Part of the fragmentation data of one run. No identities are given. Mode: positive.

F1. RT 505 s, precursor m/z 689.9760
- Intermediate: 157.1266 686.4679 665.4157 331.2079 108.0914 157.1072 608.3690 663.4440 103.0441 87.0501 186.1305 563.3781
- Dominant: 117.0959 433.2420 175.1344 607.3617 375.2010 233.1788 389.2531 313.1993 549.3268 491.2848

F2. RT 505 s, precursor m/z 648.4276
- Minor: 131.0742 613.4205 646.4658 175.1384 117.0957 586.7210 646.0858 233.1777 646.4285 447.3002 345.1865 505.3408 635.3995 177.1182 586.3927 646.7151 313.2008
- Intermediate: 612.4151 645.4167 612.9157 645.7524
- Dominant: 648.4280

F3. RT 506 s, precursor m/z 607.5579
- Minor: 109.1060 215.1826 123.1224 606.0506 121.1052 259.2471 175.1515 95.0911 161.1375
- Intermediate: 370.3556 257.2306 205.1995 203.1848 135.1215 149.1369 243.2139 189.1675 285.2618 163.1515 217.1986 179.1827
- Dominant: 369.3540

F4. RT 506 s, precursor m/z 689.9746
- Intermediate: 157.1269 133.0914 447.2948 665.3998 607.3689 563.3749 166.0923 157.1094 630.4175 549.3245 429.2784
- Dominant: 117.0956 686.4721 686.9694 175.1367 186.1274 233.1782 103.0444 389.2498 687.4619 161.0833 433.2455

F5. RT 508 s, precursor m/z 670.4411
- Minor: 117.0962 175.1369 505.2985 447.2629 447.2928 389.2569 641.9360 641.4389 117.0604 389.2154 621.3855 233.1775 313.2037 186.1320 331.2092 563.3471 115.0802 564.3471 642.4437 157.1116 371.2379
- Dominant: 670.4396

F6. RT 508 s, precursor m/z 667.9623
- Intermediate: 621.3876 389.2542 447.2595 331.2121 389.2178 641.9414 81.0373 563.3389 233.1773 505.3390 313.2023 117.0584 99.0867 447.2943
- Dominant: 665.0977 664.7661 665.4343 117.0959 175.1370 665.7701 505.2974 641.4407

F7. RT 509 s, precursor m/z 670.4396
- Minor: 175.1371 117.0961 389.2157 641.4384 641.9418 621.3828 389.2497 233.1779 117.0585 447.2591 505.2987 186.1296 447.2914 313.1997 563.3425 157.1080 487.3265 331.1790 622.3879 99.0859 81.0361
- Dominant: 670.4390

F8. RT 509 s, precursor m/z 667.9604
- Intermediate: 641.4401 389.2146 175.1361 389.2533 447.2574 186.1271 621.3784 505.3014 99.0851 641.9395 87.0498 117.0602 563.3495 666.1012 233.1771 664.4513 664.9594
- Dominant: 665.1003 664.7665 665.4354 117.0960 665.7700

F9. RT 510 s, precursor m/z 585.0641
- Intermediate: 144.0851 157.1263 81.0354 550.3465
- Dominant: 447.2954 505.3399 175.1375 389.2493 563.3854 117.0944 115.0798 553.3250 313.2022 133.0918 331.2122 491.8130 583.4028 437.2380 433.2614 448.2985 520.3364 99.0850

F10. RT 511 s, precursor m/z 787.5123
- Minor: 175.1368 389.2510 186.1288 623.3570 103.0438 447.2968 99.0847 313.2031 681.3994 565.3157 739.4426 157.1266 115.0798 233.1773 158.0787 507.2765 391.1935 449.2387 740.4486 505.3345
- Intermediate: 117.0960
- Dominant: 787.5124

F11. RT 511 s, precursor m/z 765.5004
- Minor: 117.0958 175.1371 157.1072 753.4577 233.1776 405.2121 389.2514 103.0432 447.2960 186.1275 637.3793 99.0853 463.2525 579.3376 695.4197 521.3005 157.1280 87.0495 115.0797 313.2018 763.5279
- Dominant: 765.4991

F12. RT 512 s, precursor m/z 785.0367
- Intermediate: 681.4049 739.4471 157.1251 389.2500 157.1066 447.2889 103.0436 158.0793 623.3627 186.1257 99.0834 87.0479 115.0802 565.3128 331.2105 449.2367
- Dominant: 781.5267 117.0961 175.1387 782.0291 233.1783 781.0239

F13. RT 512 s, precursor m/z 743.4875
- Minor: 117.0956 175.1373 651.3922 389.2554 535.3126 233.1785 103.0431 447.2944 593.3508 419.2276 477.2675 709.4352 313.1975 186.1297 157.1248 99.0860 115.0798 505.3388 361.1888 147.0701 710.4388
- Dominant: 743.4865

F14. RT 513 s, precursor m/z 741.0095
- Intermediate: 115.0797 99.0873 147.0688 361.1819
- Dominant: 117.0961 175.1371 233.1792 389.2534 419.2264 186.1275 709.4322 157.1239 157.1107 103.0428 505.3322 651.3925 205.1103 593.3521 535.3130 447.2930 87.0499 477.2626

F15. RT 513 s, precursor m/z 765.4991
- Minor: 117.0950 175.1362 389.2509 157.1288 695.4247 579.3366 753.4568 157.1083 103.0448 447.2930 637.3735 521.2916 405.2144 186.1286 313.2043 115.0789 233.1767 87.0490 99.0846 754.4772 347.1713
- Dominant: 765.5005

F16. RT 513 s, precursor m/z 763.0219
- Intermediate: 695.4205 753.4649 313.2021 579.3354 99.0857 157.1252 521.2946 103.0441 186.1289 505.3348 331.2112 760.0132 347.1674
- Dominant: 117.0956 175.1361 759.5162 233.1774 389.2505 405.2079 637.3808 447.2957 157.1084

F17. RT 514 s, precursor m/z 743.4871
- Minor: 117.0956 175.1371 593.3535 157.1090 651.3941 709.4348 389.2545 419.2260 186.1278 115.0791 233.1787 535.3085 157.1273 99.0844 103.0429 505.3352 477.2651 447.2897 361.1849 331.2119 313.2021
- Dominant: 743.4871

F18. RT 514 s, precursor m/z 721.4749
- Minor: 117.0964 433.2430 447.2943 175.1363 607.3655 491.2836 665.4080 389.2520 549.3295 313.2025 186.1278 233.1800 692.4763 505.3359 563.3756 375.2014 115.0792 157.1072 99.0833 103.0435 179.1008
- Dominant: 721.4749

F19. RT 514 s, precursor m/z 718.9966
- Intermediate: 505.3373 692.4674 375.2011 371.2397 331.2135 563.3808 87.0505
- Dominant: 117.0959 175.1356 665.4053 157.1072 233.1776 607.3669 447.2947 433.2391 549.3245 157.1263 186.1283 103.0434 491.2826 115.0798 389.2527

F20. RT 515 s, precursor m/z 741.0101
- Intermediate: 87.0494 361.1891 186.1281 737.9974
- Dominant: 117.0959 175.1371 233.1772 737.4963 157.1254 103.0437 447.2953 389.2541 99.0862 535.3116 709.4323 651.3885 157.1090 419.2246 115.0805 593.3577 477.2698 313.1988

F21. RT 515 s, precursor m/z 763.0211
- Minor: 696.4164 157.1266 115.0807 87.0536 405.2152 736.5056
- Intermediate: 117.0964 759.0142 175.1360 233.1785 99.0839 753.4656 760.5153 133.0886 447.2942 695.4164 186.1293 389.2498 579.3312 637.3856
- Dominant: 759.5120 760.0117

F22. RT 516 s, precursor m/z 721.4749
- Minor: 175.1366 117.0957 389.2551 665.4080 157.1267 447.2948 103.0437 433.2445 505.3338 233.1760 549.3233 313.1989 186.1286 375.1994 607.3635 491.2834 115.0806 99.0848 161.0850 331.2151 317.1598
- Dominant: 721.4736

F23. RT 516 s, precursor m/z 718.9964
- Intermediate: 157.1253 87.0487 505.3316 715.4777 115.0810 103.0448 108.0920 157.1086 331.2146 608.3719
- Dominant: 117.0960 175.1376 491.2849 607.3676 233.1787 433.2437 389.2534 549.3265 447.2965 186.1277 665.4059 375.1978

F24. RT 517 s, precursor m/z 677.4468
- Minor: 675.4830 675.4208 447.2966 175.1359 389.2527 461.2774 675.0884 620.0753 233.1795 642.9447 505.3353 577.3613 564.3725
- Intermediate: 674.4299 641.9390 674.7699 642.4418 131.0750 117.0943 674.0960
- Dominant: 677.4456 641.4349

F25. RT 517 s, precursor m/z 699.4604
- Minor: 117.0958 175.1371 563.3372 447.2573 389.2517 117.0596 697.4252 670.4533 99.0865 621.3866 679.4232 389.2158 115.0805 177.1174 313.2032 505.3276 447.2916 563.3756 157.1249 233.1787 175.1051
- Dominant: 699.4611

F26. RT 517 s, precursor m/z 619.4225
- Intermediate: 177.1171 397.2352 617.4496 617.3765 539.3022 455.2701
- Dominant: 117.0962 175.1377 389.2521 447.2982 505.3329 540.0073 563.3813 481.2632 87.0496 597.3463 233.1774 115.0791 426.2499 371.2469 157.1244 313.2003

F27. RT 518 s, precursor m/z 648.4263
- Minor: 613.4227 645.0802 447.2979 175.1355 645.4169 389.2523 645.4723 505.3378 645.7465 131.0756 313.2047 563.3723 590.7203 233.1756 621.4255 99.0867 519.3178 635.4038
- Intermediate: 612.4177 612.9172 117.0962
- Dominant: 648.4288

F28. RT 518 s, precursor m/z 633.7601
- Intermediate: 621.4192 233.1751 390.2558 564.3748 448.2899 115.0796 186.1281 630.7369 506.3292 131.0737 583.3336 487.3302 371.2430
- Dominant: 389.2537 447.2911 117.0959 505.3332 175.1361 313.2030 157.1244 563.3746 331.2130

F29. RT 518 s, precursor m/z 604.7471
- Intermediate: 491.3036 601.7162 549.3499 553.3174 89.0653 144.0814 313.2009
- Dominant: 117.0976 447.2934 389.2548 369.3543 175.1370 437.2407 505.3363 563.3790 578.3636 87.0489 133.0907 331.2092 99.0851 371.2467 177.1181

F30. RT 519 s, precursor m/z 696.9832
- Intermediate: 447.2923 563.3532 233.1778 331.1765 157.1275 389.2527 679.4184 505.3140 313.2031 695.4415 693.4598 157.1121
- Dominant: 117.0955 175.1375 117.0591 389.2206 621.3878 447.2589 670.4557 186.1293 99.0862 670.9667

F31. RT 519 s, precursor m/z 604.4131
- Intermediate: 506.3410 115.0801 495.2733 390.2577 144.0805
- Dominant: 447.2912 313.1999 505.3321 175.1374 117.0949 389.2525 437.2374 133.0903 375.2184 563.3774 553.3174 491.3115 331.2080 371.2435 89.0655 157.1074 157.1262

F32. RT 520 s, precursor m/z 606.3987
- Minor: 175.1364 603.4110 563.3764 553.3127 433.2649 437.2387 462.7885 604.3666 495.2744 133.0901 578.8712 313.1969 506.3361 604.7021 429.2869 491.3013 89.0640
- Intermediate: 117.0958 447.2932 389.2544 505.3367
- Dominant: 606.3975

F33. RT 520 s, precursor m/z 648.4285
- Minor: 175.1373 613.4169 157.1107 613.9266 385.2289 313.2040 505.3388 635.3990 519.3240 646.4738 403.2337 563.3732 389.2534
- Intermediate: 645.0786 645.4138 612.4171 612.9191 645.7507 644.7466 117.0960 646.0870
- Dominant: 648.4280

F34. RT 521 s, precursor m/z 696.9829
- Intermediate: 389.2195 233.1785 670.9545
- Dominant: 117.0954 175.1366 693.4691 389.2561 117.0591 563.3423 621.3805 679.4281 447.2943 331.2100 505.3318 157.1089 99.0847 313.2000 505.2927 447.2584 115.0792 563.3814 693.9756

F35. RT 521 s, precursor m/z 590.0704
- Intermediate: 556.3517 157.1263 331.2100 585.3729 440.2754 144.0813 429.2865 509.2930 115.0814 498.3087 587.5493
- Dominant: 389.2531 447.2961 117.0959 393.2100 563.3749 133.0905 313.1978 505.3322 567.3393 390.2523 175.1411

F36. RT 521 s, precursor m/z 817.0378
- Minor: 233.1771 157.1073 389.2513 797.4901 447.2939 186.1293 157.1259 681.4074 739.4453 505.3350 565.3206 313.2042 99.0864 103.0432 507.2776 623.3603 798.4933 87.0496 391.1965
- Intermediate: 117.0962 175.1368
- Dominant: 817.0369

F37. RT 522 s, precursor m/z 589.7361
- Intermediate: 390.2594
- Dominant: 117.0964 389.2528 447.2955 505.3346 563.3678 233.1768 411.2480 587.5508 133.0912 313.2027 99.0863 175.1355 567.3464 331.2101 440.2731 371.2401 144.0813 157.1090 157.1249 393.2138 186.1307

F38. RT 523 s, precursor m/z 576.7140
- Minor: 331.2079 313.2014 523.3096 349.1886 418.2563 87.0509 534.3373 175.1378 563.3751 255.1632 371.2414 133.0917 465.2705 574.3611 574.4321 407.2278 573.4302
- Intermediate: 447.2905 117.0956 505.3315 389.2505
- Dominant: 576.7122

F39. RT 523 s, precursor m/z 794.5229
- Minor: 117.0951 175.1373 695.4189 389.2522 753.4642 637.3716 157.1078 447.2971 505.3358 233.1778 521.2966 405.2129 579.3337 103.0434 186.1303 157.1258 331.2159 463.2561 563.3774 87.0496 792.1881
- Dominant: 794.5219

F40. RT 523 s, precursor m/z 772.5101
- Minor: 117.0955 175.1370 186.1270 709.4341 767.4758 651.3967 447.2941 419.2299 157.1070 477.2678 593.3563 233.1789 389.2542 361.1837 157.1267 505.3378 99.0868 103.0437 313.2014 535.3074 331.2112
- Dominant: 772.5082

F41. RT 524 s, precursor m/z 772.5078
- Minor: 117.0958 175.1367 447.2946 709.4391 651.3966 389.2531 233.1783 99.0852 186.1286 157.1097 767.4747 505.3378 535.3077 157.1242 477.2732 563.3732 103.0438 205.1119 361.1850 115.0805 147.0703
- Dominant: 772.5091

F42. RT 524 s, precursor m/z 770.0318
- Intermediate: 593.3545 419.2262 147.0701 99.0853 115.0806 205.1103
- Dominant: 117.0957 175.1372 233.1781 447.2959 157.1087 103.0438 651.3932 186.1286 535.3103 767.4821 477.2672 389.2520 157.1256 709.4330 505.3365 331.2139

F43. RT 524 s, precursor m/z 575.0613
- Intermediate: 429.2919
- Dominant: 505.3250 573.4304 117.0943 389.2502 331.2083 447.2926 349.1849 313.2021 448.3009 87.0516 523.3129 563.3728 175.1375 571.7050 564.3833 371.2444 99.0866 572.3827 255.1590 390.2464 81.0375

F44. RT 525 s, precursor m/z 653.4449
- Intermediate: 233.1765 593.3790 87.0506 389.2521 595.3954 650.4171 651.4131 221.1443 477.3086 563.3835 505.3367 89.0653 419.2558 596.0720 641.3882
- Dominant: 133.0899 117.0971 177.1161 99.0861 175.1369 447.2942 115.0807

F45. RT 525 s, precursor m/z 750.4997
- Minor: 748.1525 117.0965 175.1372 447.2938 157.1086 103.0444 748.4917 389.2550 491.2873 549.3253 233.1795 375.2024 607.3673 99.0855 433.2411 505.3360 665.4071 331.2156 711.9584
- Intermediate: 747.8193 747.4883
- Dominant: 750.4949

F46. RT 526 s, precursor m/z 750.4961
- Minor: 748.1558 117.0966 175.1373 748.4871 389.2542 186.1291 233.1787 447.2945 607.3690 433.2409 711.9541 103.0435 723.4474 505.3366 665.4105 549.3243 375.1988 99.0859 157.1085
- Intermediate: 747.8175 747.4832
- Dominant: 750.4950

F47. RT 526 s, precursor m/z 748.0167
- Intermediate: 331.2113
- Dominant: 117.0965 175.1374 491.2872 389.2522 505.3394 447.2945 233.1792 375.2056 99.0855 108.0919 433.2436 157.1255 157.1083 723.4465 103.0441 607.3651 549.3273 115.0801 563.3643 313.2032 665.4108

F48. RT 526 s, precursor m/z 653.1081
- Intermediate: 99.0853 642.3795 108.0918 595.4037 595.7339 505.3482
- Dominant: 117.0961 175.1373 447.2943 133.0896 563.3792 389.2531 115.0797 89.0646 641.3706 583.3237 649.7491 621.4182 525.2881 477.7908 650.0792 477.2896

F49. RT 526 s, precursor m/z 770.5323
- Intermediate: 157.1051 593.3524 766.5217 477.2661 361.1810 419.2252 448.2971 389.2581
- Dominant: 117.0956 157.1272 233.1775 175.1377 115.0799 709.4343 767.4863 535.3061 767.0275 447.2973 331.2148 103.0441 768.4827 563.3807

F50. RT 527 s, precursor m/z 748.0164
- Intermediate: 665.4086 607.3649 505.3391 161.0844 563.3745 81.0363
- Dominant: 117.0960 175.1361 103.0441 447.2950 723.4502 157.1268 115.0796 491.2795 744.4960 375.2012 389.2531 99.0845 233.1789 157.1095 433.2432 549.3246

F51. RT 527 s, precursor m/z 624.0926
- Minor: 157.1264 621.0684 115.0795 620.7366 374.2268 593.3849 144.0820 563.3762 451.2167
- Intermediate: 117.0969 175.1379 621.4189 447.2947 133.0908 233.1795 177.1175 505.3363 621.9684 89.0662 389.2542 540.0056
- Dominant: 622.0306

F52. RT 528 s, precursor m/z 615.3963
- Minor: 612.0708 157.1272 581.3109 87.0498 612.4089 407.1875 523.2752 103.0426 390.2545 371.2418 505.3000 611.7330 534.3269
- Intermediate: 447.2942 389.2548 117.0959 505.3354 313.2015 175.1360 563.3766 133.0911
- Dominant: 615.3956

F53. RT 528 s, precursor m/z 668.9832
- Intermediate: 157.1073 115.0807 371.2416 313.2000 186.1268 448.2976 429.2845 87.0504 157.1267 506.3409 99.0857 622.4161 503.3189
- Dominant: 447.2930 389.2544 175.1369 563.3744 505.3341 117.0961 233.1775 331.2122 621.4202

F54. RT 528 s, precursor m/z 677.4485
- Minor: 505.3394 389.2527 131.0739 115.0779 519.3259 133.0897 233.1802 157.1247 87.0496 655.4220 461.2711 563.3836 675.4910 403.2298 655.0937
- Intermediate: 641.4360 117.0964 641.9349 642.4463 175.1362 447.2910
- Dominant: 677.4467

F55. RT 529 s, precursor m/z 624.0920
- Minor: 233.1768
- Intermediate: 117.0956 447.2934 611.3636 505.3384 389.2573 621.4105 331.2133 175.1364 133.0906 99.0863 313.2009 144.0828 89.0644 563.3743 115.0794 177.1151 540.0103 437.2379 491.3090 621.0691
- Dominant: 622.0285

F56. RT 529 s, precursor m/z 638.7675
- Intermediate: 144.0840 331.2125 371.2441 233.1774 484.2978 177.1194 99.0878 397.2308
- Dominant: 447.2946 389.2552 117.0960 505.3377 597.3450 175.1368 563.3746 133.0902 455.2748 539.3028 481.2607 621.4182 89.0649 635.4066

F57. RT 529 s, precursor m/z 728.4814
- Minor: 117.0960 175.1367 447.2573 447.2924 389.2548 186.1282 99.0853 505.3011 157.1273 313.2010 563.3716 703.7978 389.2180 621.3824 679.4427 331.2133 115.0800 233.1790 699.4799 117.0599 87.0494
- Dominant: 728.4826

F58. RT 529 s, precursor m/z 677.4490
- Minor: 674.4396 175.1356 642.4446 447.2931 177.1165 674.7709 389.2500 133.0910 186.1267 403.2365 642.9323 577.3578 461.2731 157.1261 505.3409 371.2425 621.4335 131.0747
- Intermediate: 641.4366 641.9392 117.0959
- Dominant: 677.4462

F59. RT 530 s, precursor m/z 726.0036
- Intermediate: 99.0865 679.4267 186.1284 447.2675 389.2503 389.2196 563.3419 157.1265 313.1986 703.7985 215.1470 722.4786 115.0798 723.1296 699.4802 723.4717
- Dominant: 117.0960 175.1370 117.0587 621.3906 233.1774 505.3059

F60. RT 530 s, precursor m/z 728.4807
- Minor: 117.0958 447.2919 175.1367 117.0584 389.2473 505.3387 447.2570 389.2216 505.3057 679.4254 621.3823 563.3649 186.1281 233.1776 313.2018 157.1072 157.1249 99.0848 115.0805 699.4800 331.2085
- Dominant: 728.4826

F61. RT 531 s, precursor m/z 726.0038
- Intermediate: 99.0848 704.1273 699.9780 703.4617
- Dominant: 175.1378 117.0960 447.2916 233.1780 447.2628 505.3003 389.2524 157.1089 563.3452 389.2163 186.1271 722.4905 117.0597 679.4280 621.3905 115.0782 699.4876 175.1017

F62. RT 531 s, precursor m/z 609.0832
- Intermediate: 89.0656 313.2008 411.2527 115.0805 157.1276 509.2893 469.2853 331.2119 527.8314 606.3955 605.7203 166.0930 233.1793
- Dominant: 447.2979 389.2537 117.0952 505.3369 175.1366 563.3739 133.0921 393.2117 567.3387

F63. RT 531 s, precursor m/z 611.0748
- Minor: 331.2126 157.1060 393.2076 371.2434 448.2961 498.3100 451.2566 313.1975 177.1163 567.3409 411.2476 608.0478 233.1775 440.2682
- Intermediate: 447.2958 117.0955 505.3342 389.2515 175.1368 563.3754 133.0900
- Dominant: 611.0698

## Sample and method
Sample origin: Mus musculus
Acquired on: impact
Sample: material: feces; extract: 50% methanol; time: day 49 post-infection; method: LC-MS C18 positive ESI, maXis Impact; treatment: uninfected control; latitude and longitude as deposited: 32.84 N, 117.26 W; health: healthy; infection phase: post
Accession: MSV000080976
